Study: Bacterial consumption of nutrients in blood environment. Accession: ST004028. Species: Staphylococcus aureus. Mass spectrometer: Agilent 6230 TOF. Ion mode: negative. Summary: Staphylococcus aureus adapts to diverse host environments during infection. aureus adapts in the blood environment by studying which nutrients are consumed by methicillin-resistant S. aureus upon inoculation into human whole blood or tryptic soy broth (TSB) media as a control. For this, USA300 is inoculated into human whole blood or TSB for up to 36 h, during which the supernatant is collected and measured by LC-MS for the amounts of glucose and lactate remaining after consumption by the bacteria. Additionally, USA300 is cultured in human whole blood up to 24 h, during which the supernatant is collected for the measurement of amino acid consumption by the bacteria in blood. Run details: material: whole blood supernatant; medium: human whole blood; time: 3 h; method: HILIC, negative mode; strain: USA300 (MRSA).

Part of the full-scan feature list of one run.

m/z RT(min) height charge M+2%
510.858 2.84 7.9e3 - -
161.912 2.84 7.1e3 - -
657.022 2.84 7.0e3 - -
412.881 2.85 3.3e4 - -
62.988 2.85 2.5e4 - -
160.969 2.85 1.5e4 - -
254.914 2.85 1.1e4 - -
554.822 2.85 9.8e3 - -
756.350 2.85 8.2e3 - -
597.161 2.87 1.8e4 - -
436.281 2.87 1.1e4 - -
275.068 2.87 8.9e3 - -
480.159 2.87 8.1e3 - -
178.935 2.87 7.5e3 - -
164.008 2.87 7.5e3 - -
141.923 2.87 6.7e3 - -
295.103 2.87 6.6e3 - -
750.775 2.87 6.1e3 - -
719.209 2.87 6.1e3 - -
243.026 2.87 6.1e3 - -
524.264 2.89 2.5e4 - -
133.939 2.89 2.4e4 - -
178.841 2.89 2.0e4 - -
499.173 2.89 2.0e4 1 -
532.839 2.89 1.8e4 - -
622.242 2.89 1.7e4 1 -
146.958 2.89 1.3e4 - -
339.093 2.89 9.2e3 - -
138.877 2.89 8.3e3 - -
353.197 2.89 8.1e3 - -
615.287 2.89 7.9e3 - -
175.030 2.89 7.5e3 - -
543.136 2.89 7.0e3 - -
219.053 2.89 7.0e3 - -
674.781 2.89 6.6e3 - -
196.925 2.90 2.1e4 - -
232.934 2.90 1.5e4 - -
264.941 2.90 1.2e4 - -
296.051 2.90 6.6e3 - -
196.893 2.92 3.0e4 - -
176.841 2.92 1.4e4 - -
378.239 2.92 1.3e4 - -
373.060 2.92 1.1e4 - -
741.188 2.92 1.0e4 - -
839.164 2.92 9.5e3 - -
455.115 2.92 9.4e3 - -
235.984 2.92 9.0e3 - -
161.001 2.92 8.2e3 - -
643.209 2.92 7.7e3 - -
270.929 2.92 7.5e3 - -
187.942 2.92 7.0e3 - -
237.971 2.94 2.9e4 - -
578.285 2.94 2.5e4 1 -
500.277 2.94 2.4e4 1 -
379.095 2.94 2.3e4 1 -
598.253 2.94 2.0e4 1 -
655.300 2.94 1.9e4 1 -
669.314 2.94 1.8e4 1 -
154.966 2.94 1.6e4 - -
311.049 2.94 1.2e4 - -
835.431 2.94 1.0e4 1 -
643.222 2.94 9.8e3 - -
381.109 2.94 9.6e3 - -
252.058 2.94 9.2e3 - -
309.150 2.94 8.1e3 - -
849.437 2.94 7.7e3 - -
245.985 2.94 6.7e3 - -
679.346 2.94 6.1e3 - -
312.058 2.95 1.5e4 - -
469.133 2.95 1.5e4 - -
587.248 2.95 1.2e4 1 -
683.327 2.95 1.2e4 - -
526.261 2.95 1.0e4 - -
173.042 2.95 8.7e3 - -
313.053 2.95 7.1e3 - -
656.885 2.95 6.1e3 - -
480.307 2.97 3.2e4 1 -
250.058 2.97 2.0e4 - -
540.267 2.97 1.3e4 - -
601.264 2.97 1.2e4 - -
654.291 2.97 1.0e4 - -
567.282 2.97 8.9e3 - -
454.110 2.97 8.2e3 - -
573.229 2.97 8.1e3 - -
600.272 2.97 7.7e3 - -
251.067 2.97 7.7e3 - -
671.038 2.97 6.8e3 - -
525.246 2.97 6.8e3 - -
199.029 2.97 6.4e3 - -
208.020 2.97 6.3e3 - -
681.316 2.99 3.2e4 1 -
209.027 2.99 2.9e4 - -
401.128 2.99 2.1e4 1 -
245.042 2.99 1.4e4 - -
553.268 2.99 1.4e4 1 -
695.331 2.99 1.2e4 1 -
539.255 2.99 1.2e4 - -
237.073 2.99 9.9e3 - -
861.709 2.99 9.2e3 - -
665.317 2.99 7.4e3 - -
